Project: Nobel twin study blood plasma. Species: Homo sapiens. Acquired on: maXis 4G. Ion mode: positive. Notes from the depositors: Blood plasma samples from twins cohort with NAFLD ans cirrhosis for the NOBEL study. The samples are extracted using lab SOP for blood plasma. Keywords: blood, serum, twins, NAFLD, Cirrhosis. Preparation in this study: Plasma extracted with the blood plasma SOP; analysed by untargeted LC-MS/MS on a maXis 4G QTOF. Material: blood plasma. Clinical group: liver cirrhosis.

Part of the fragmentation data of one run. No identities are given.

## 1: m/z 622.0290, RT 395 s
  622.031 100%
  477.991 8%
  229.924 8%
  540.005 8%
  245.938 7%
  247.935 5%
  373.959 5%
  620.415 5%
  244.923 5%
  619.299 4%
  620.278 4%
  455.986 4%
  290.928 4%
  351.950 4%
  291.938 4%
  290.002 4%
  208.972 3%
  267.935 3%
  403.300 3%
  393.972 3%
  529.018 3%
  287.947 3%
  318.162 3%
  106.109 3%
  146.000 3%
  270.929 3%
  582.376 3%
  249.919 3%

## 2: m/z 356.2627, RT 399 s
  339.238 100%
  128.070 54%
  109.099 33%
  309.209 25%
  127.058 23%
  144.047 22%
  121.097 22%
  167.047 22%
  141.130 20%
  244.989 20%
  81.068 19%
  155.053 19%
  158.109 19%
  340.248 19%
  133.069 18%
  165.167 18%
  293.110 18%
  270.022 18%
  95.084 17%
  272.998 16%
  122.106 16%
  170.993 16%
  241.240 16%
  141.037 15%
  147.114 15%
  268.904 15%
  97.100 15%
  77.003 14%

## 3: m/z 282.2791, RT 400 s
  282.283 100%
  186.066 13%
  125.062 11%
  252.264 11%
  266.738 11%
  154.096 11%
  149.126 9%
  213.088 9%
  225.106 8%
  265.267 8%
  128.076 8%
  172.950 8%
  221.225 7%
  79.055 6%
  82.062 6%
  219.211 5%
  263.236 4%
  251.823 3%

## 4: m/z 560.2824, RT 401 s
  560.284 100%
  177.998 95%
  332.258 53%
  153.998 39%
  333.259 38%
  485.247 27%
  298.053 23%
  122.025 21%
  155.997 17%
  321.214 15%
  486.241 15%
  183.009 14%
  130.046 13%
  513.751 13%
  131.993 12%
  293.212 12%
  111.120 11%
  333.189 11%
  535.168 11%
  236.016 11%
  409.155 11%
  400.199 11%
  408.303 10%
  152.064 10%
  242.785 10%
  426.144 10%
  208.168 10%
  245.212 10%

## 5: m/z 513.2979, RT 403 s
  457.232 100%
  104.106 73%
  513.302 32%
  146.982 23%
  511.328 19%
  311.258 19%
  184.071 18%
  458.240 15%
  86.096 11%
  162.945 8%
  217.035 7%
  105.110 7%
  413.206 6%
  84.081 6%
  147.114 5%
  135.118 5%
  476.308 5%
  125.001 5%
  335.295 4%
  500.311 4%
  267.145 4%
  258.104 4%
  276.149 3%
  418.034 3%
  139.125 3%
  172.959 3%
  466.350 3%
  175.110 3%

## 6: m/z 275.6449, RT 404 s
  240.103 100%
  83.084 60%
  177.054 55%
  201.935 46%
  274.136 46%
  218.117 45%
  172.979 43%
  97.098 41%
  147.116 41%
  219.067 41%
  112.988 40%
  161.130 40%
  274.098 40%
  99.983 38%
  149.025 38%
  193.122 38%
  266.121 38%
  273.310 38%
  188.112 37%
  86.095 35%
  158.038 35%
  207.029 35%
  263.091 35%
  136.929 34%
  265.131 33%
  266.153 33%
  249.010 30%
  256.005 30%

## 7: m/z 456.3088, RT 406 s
  456.312 100%
  109.099 11%
  454.324 10%
  202.932 8%
  325.175 8%
  202.112 7%
  384.216 7%
  96.087 7%
  177.016 7%
  331.240 7%
  419.318 7%
  449.196 6%
  405.341 6%
  407.148 6%
  343.174 6%
  133.099 6%
  287.993 5%
  99.008 5%
  347.961 5%
  431.076 5%
  227.087 5%
  231.181 5%
  190.167 5%
  395.129 5%
  395.262 5%
  149.014 4%
  151.109 4%
  361.189 4%

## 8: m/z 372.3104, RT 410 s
  372.312 100%
  85.027 29%
  181.023 12%
  325.201 9%
  343.084 8%
  124.087 7%
  281.252 7%
  102.969 7%
  322.295 7%
  144.103 7%
  274.146 7%
  305.225 7%
  85.063 6%
  263.035 6%
  323.180 6%
  110.104 6%
  323.118 6%
  207.114 5%
  350.189 5%
  329.159 5%
  136.927 5%
  329.287 5%
  355.244 5%
  183.214 5%
  230.220 5%
  312.231 5%
  325.081 5%
  133.098 4%

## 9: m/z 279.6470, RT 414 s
  240.101 100%
  184.074 92%
  124.999 60%
  86.096 44%
  104.107 40%
  162.950 19%
  112.993 18%
  167.041 14%
  136.928 12%
  131.001 11%
  172.950 11%
  198.965 9%
  190.959 9%
  180.956 9%
  81.072 9%
  166.059 9%
  118.918 8%
  228.979 8%
  239.100 8%
  241.099 7%
  261.135 7%
  139.120 6%
  244.030 6%
  236.983 6%
  98.991 6%
  133.037 6%
  242.096 6%
  231.078 6%

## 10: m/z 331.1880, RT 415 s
  331.190 100%
  276.158 29%
  277.164 10%
  260.134 7%
  313.153 5%
  329.270 5%
  289.065 4%
  146.062 4%
  136.928 4%
  138.005 4%
  247.117 4%
  204.935 4%
  280.150 4%
  203.129 3%
  77.006 3%
  159.073 3%
  205.123 3%
  312.258 3%
  185.079 3%
  93.069 3%
  99.117 3%
  310.180 3%
  278.154 3%
  271.135 3%
  99.042 3%
  163.106 3%
  234.075 3%
  328.160 3%

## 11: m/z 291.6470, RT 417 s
  249.188 100%
  240.097 60%
  184.072 42%
  125.000 27%
  233.154 26%
  185.074 23%
  289.724 23%
  104.112 21%
  139.033 20%
  248.073 20%
  123.121 18%
  181.025 18%
  135.012 17%
  172.957 16%
  180.965 16%
  219.137 16%
  260.148 15%
  164.113 15%
  178.083 14%
  241.078 14%
  95.047 14%
  163.008 14%
  213.161 13%
  166.062 12%
  147.015 12%
  163.114 12%
  221.142 12%
  229.952 12%

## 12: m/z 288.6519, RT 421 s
  184.073 100%
  196.929 80%
  240.098 60%
  256.002 50%
  79.054 38%
  95.088 35%
  124.998 30%
  170.914 26%
  237.991 24%
  256.997 21%
  192.043 20%
  205.059 20%
  214.942 18%
  131.084 17%
  274.018 17%
  279.133 17%
  111.020 16%
  246.145 15%
  136.912 15%
  280.142 15%
  166.058 14%
  180.909 13%
  83.084 13%
  86.097 13%
  194.971 13%
  238.999 12%
  107.085 12%

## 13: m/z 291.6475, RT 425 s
  184.073 100%
  112.990 32%
  240.103 30%
  198.968 25%
  162.952 22%
  125.001 22%
  216.987 22%
  249.180 21%
  167.212 21%
  104.108 20%
  136.928 18%
  198.144 18%
  98.980 18%
  117.074 18%
  180.958 17%
  153.096 17%
  95.088 17%
  271.100 16%
  93.068 15%
  196.950 15%
  172.951 14%
  240.042 14%
  85.063 13%
  176.955 13%
  99.044 12%
  84.048 12%
  147.111 12%
  258.038 12%

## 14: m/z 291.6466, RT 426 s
  162.949 100%
  184.072 100%
  136.926 74%
  129.070 65%
  192.958 62%
  255.128 61%
  231.051 59%
  149.015 54%
  240.101 54%
  79.052 51%
  283.137 50%
  112.993 49%
  257.182 47%
  258.039 47%
  144.995 46%
  183.028 46%
  228.128 46%
  255.000 46%
  112.039 45%
  265.064 45%
  91.051 43%
  121.101 43%
  131.001 42%
  181.059 41%
  180.103 39%
  210.965 37%
  287.249 34%
  193.053 33%

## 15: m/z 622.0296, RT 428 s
  622.029 100%
  540.000 14%
  245.933 6%
  331.950 6%
  477.988 6%
  415.971 5%
  515.340 5%
  373.970 4%
  363.274 4%
  212.921 4%
  475.992 4%
  527.821 4%
  265.944 3%
  485.789 3%
  243.940 3%
  289.947 3%
  364.129 3%
  371.964 3%
  182.972 3%
  186.084 3%
  168.969 3%
  332.222 3%
  313.272 3%
  287.148 3%
  413.972 3%
  161.982 3%
  270.925 3%
  411.991 3%

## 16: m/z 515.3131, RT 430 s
  313.273 100%
  146.981 88%
  459.248 60%
  515.314 53%
  184.073 43%
  104.106 24%
  86.096 19%
  125.000 11%
  314.276 9%
  460.254 8%
  240.099 7%
  95.085 7%
  335.258 4%
  162.950 4%
  164.993 4%
  147.986 4%
  240.069 3%
  486.289 3%
  97.104 3%
  257.251 3%
  136.933 2%
  81.067 2%
  469.359 2%
  181.024 2%
  241.102 2%
  242.107 2%
  459.509 2%

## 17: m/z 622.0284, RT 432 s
  622.031 100%
  540.004 19%
  246.923 10%
  225.929 9%
  289.946 9%
  331.949 9%
  393.977 8%
  188.064 7%
  393.954 7%
  269.931 6%
  332.932 6%
  574.260 6%
  540.999 6%
  383.258 5%
  496.344 5%
  248.984 5%
  273.143 5%
  283.136 5%
  229.014 5%
  449.356 5%
  277.222 4%
  138.124 4%
  227.938 4%
  288.927 4%
  558.013 4%
  478.011 4%
  527.220 4%
  287.941 4%

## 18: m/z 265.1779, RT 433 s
  265.178 100%
  201.075 15%
  111.872 12%
  250.135 12%
  98.982 12%
  109.099 12%
  131.072 11%
  215.080 11%
  249.073 10%
  240.102 10%
  191.079 9%
  228.978 9%
  238.184 9%
  241.148 9%
  260.986 9%
  230.215 6%

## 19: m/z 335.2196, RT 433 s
  335.222 100%
  333.212 11%
  197.100 8%
  285.114 6%
  94.070 6%
  253.216 6%
  187.128 5%
  199.115 5%
  105.069 5%
  93.069 4%
  211.083 4%
  253.196 4%
  302.211 4%
  317.248 4%
  83.087 4%
  332.191 4%
  242.292 4%
  221.110 4%
  234.027 4%
  284.181 4%
  302.120 4%
  317.661 4%
  249.147 3%
  308.191 3%
  317.161 3%
  173.973 3%
  251.078 3%
  154.066 2%

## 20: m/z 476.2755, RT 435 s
  476.279 100%
  433.232 66%
  313.275 27%
  415.221 14%
  434.234 13%
  441.334 7%
  474.314 6%
  435.255 6%
  162.948 5%
  136.940 5%
  346.078 5%
  434.336 4%
  168.024 4%
  128.070 4%
  366.187 4%
  459.264 4%
  209.020 4%
  143.103 4%
  207.110 4%
  150.135 4%
  123.117 4%
  201.158 4%
  341.140 4%
  463.027 4%
  329.199 3%
  353.270 3%
  421.324 3%
  425.307 3%

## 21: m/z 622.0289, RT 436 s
  622.028 100%
  363.290 42%
  364.296 10%
  540.000 9%
  477.994 8%
  267.942 6%
  601.186 5%
  331.965 5%
  339.300 5%
  287.946 5%
  605.305 4%
  173.017 4%
  245.946 4%
  227.929 3%
  283.020 3%
  558.060 3%
  317.066 3%
  405.743 3%
  247.900 3%
  333.945 3%
  408.293 3%
  289.256 3%
  541.017 3%
  154.988 3%
  332.953 3%
  244.924 3%
  412.120 3%
  539.199 3%

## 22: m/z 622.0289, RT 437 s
  622.034 100%
  363.293 27%
  540.004 17%
  364.286 11%
  601.189 11%
  281.074 8%
  620.194 8%
  408.136 7%
  384.135 6%
  331.958 6%
  534.293 6%
  619.183 6%
  279.076 6%
  243.934 5%
  248.917 5%
  558.013 4%
  409.153 4%
  449.384 4%
  605.316 4%
  456.142 4%
  618.195 4%
  104.103 4%
  290.261 4%
  411.151 4%
  294.053 4%
  312.044 4%
  476.004 4%
  135.117 3%

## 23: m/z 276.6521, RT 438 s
  184.073 100%
  192.954 54%
  104.107 39%
  240.104 30%
  240.034 29%
  180.968 26%
  158.003 21%
  136.930 20%
  258.001 20%
  165.021 19%
  267.793 19%
  75.945 19%
  139.028 19%
  228.980 19%
  95.087 17%
  191.035 17%
  166.059 16%
  270.965 16%
  86.097 15%
  149.008 15%
  214.941 14%
  240.244 13%
  177.997 13%
  193.958 12%
  207.998 12%
  225.988 11%
  162.948 11%
  130.999 10%

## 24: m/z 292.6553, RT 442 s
  184.073 100%
  104.106 77%
  125.000 43%
  86.095 24%
  162.944 24%
  228.978 21%
  136.931 19%
  240.098 18%
  192.954 18%
  112.990 16%
  180.957 16%
  79.053 15%
  93.068 15%
  254.112 14%
  216.975 13%
  81.071 13%
  95.085 12%
  265.145 9%
  181.030 9%
  236.985 9%
  197.055 9%
  210.969 8%
  105.070 8%
  118.921 8%
  112.012 8%
  131.000 8%
  226.021 7%
  166.068 7%

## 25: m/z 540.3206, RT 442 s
  184.073 100%
  540.321 99%
  104.107 43%
  125.000 21%
  86.096 19%
  339.289 18%
  528.345 13%
  146.983 12%
  507.500 10%
  518.325 9%
  313.274 7%
  509.262 7%
  97.103 6%
  87.099 5%
  345.214 5%
  95.084 5%
  263.238 5%
  136.929 4%
  166.064 4%
  499.215 4%
  180.955 4%
  478.326 4%
  224.001 4%
  403.349 4%
  113.134 4%
  459.252 4%
  496.355 4%
  529.360 4%

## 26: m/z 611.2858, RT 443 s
  611.290 100%
  311.139 75%
  312.141 13%
  313.157 11%
  238.112 6%
  104.107 6%
  330.161 6%
  608.330 5%
  240.103 5%
  224.092 4%
  211.116 4%
  189.109 4%
  286.160 4%
  184.076 4%
  253.097 4%
  436.187 4%
  450.205 4%
  254.051 3%
  524.253 3%
  239.115 3%
  289.141 3%
  296.125 3%
  414.749 3%
  464.207 3%
  209.108 3%
  181.077 3%
  299.136 3%
  608.380 3%

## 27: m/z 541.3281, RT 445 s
  184.074 100%
  146.982 98%
  339.288 77%
  485.262 77%
  541.329 38%
  104.106 38%
  86.097 25%
  340.290 13%
  486.268 11%
  124.999 9%
  265.252 9%
  180.956 9%
  240.101 7%
  528.344 7%
  121.100 6%
  135.121 5%
  484.261 5%
  483.254 5%
  247.243 5%
  361.276 5%
  109.102 5%
  162.945 4%
  81.069 4%
  337.280 4%
  198.962 4%
  507.516 4%
  192.965 3%
  499.312 3%

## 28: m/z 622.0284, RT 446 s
  622.029 100%
  104.104 13%
  393.968 11%
  227.927 10%
  441.234 9%
  339.292 9%
  540.003 9%
  477.980 9%
  413.972 7%
  475.991 6%
  229.922 6%
  248.918 6%
  291.934 5%
  206.969 5%
  309.980 5%
  182.969 5%
  459.236 5%
  268.926 5%
  350.953 5%
  245.936 5%
  411.966 5%
  160.006 5%
  246.921 5%
  274.927 4%
  243.943 4%
  283.015 4%
  351.958 4%
  337.292 4%

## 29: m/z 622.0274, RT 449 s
  622.028 100%
  283.020 10%
  540.007 8%
  363.287 7%
  477.992 6%
  393.965 6%
  558.008 6%
  339.283 5%
  289.950 5%
  274.928 4%
  206.966 4%
  340.297 3%
  292.923 3%
  208.961 3%
  459.251 3%
  357.060 3%
  619.292 3%
  186.963 3%
  562.805 2%
  315.895 2%
  349.958 2%
  477.007 2%
  267.940 2%
  443.001 2%
  268.935 2%
  455.995 2%
  248.977 2%
  121.069 2%

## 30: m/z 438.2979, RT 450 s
  438.300 100%
  266.283 54%
  267.288 18%
  420.291 10%
  284.291 9%
  395.251 7%
  421.297 6%
  285.296 5%
  140.072 3%
  338.273 3%
  84.080 3%
  184.073 3%
  364.262 3%
  365.262 2%
  104.109 2%
  151.073 2%
  355.667 2%
  135.116 2%
  321.211 2%
  419.225 2%
  436.284 2%
  257.216 2%
  98.990 2%
  126.097 2%
  421.942 2%
  142.016 2%
  325.149 2%
  378.312 2%
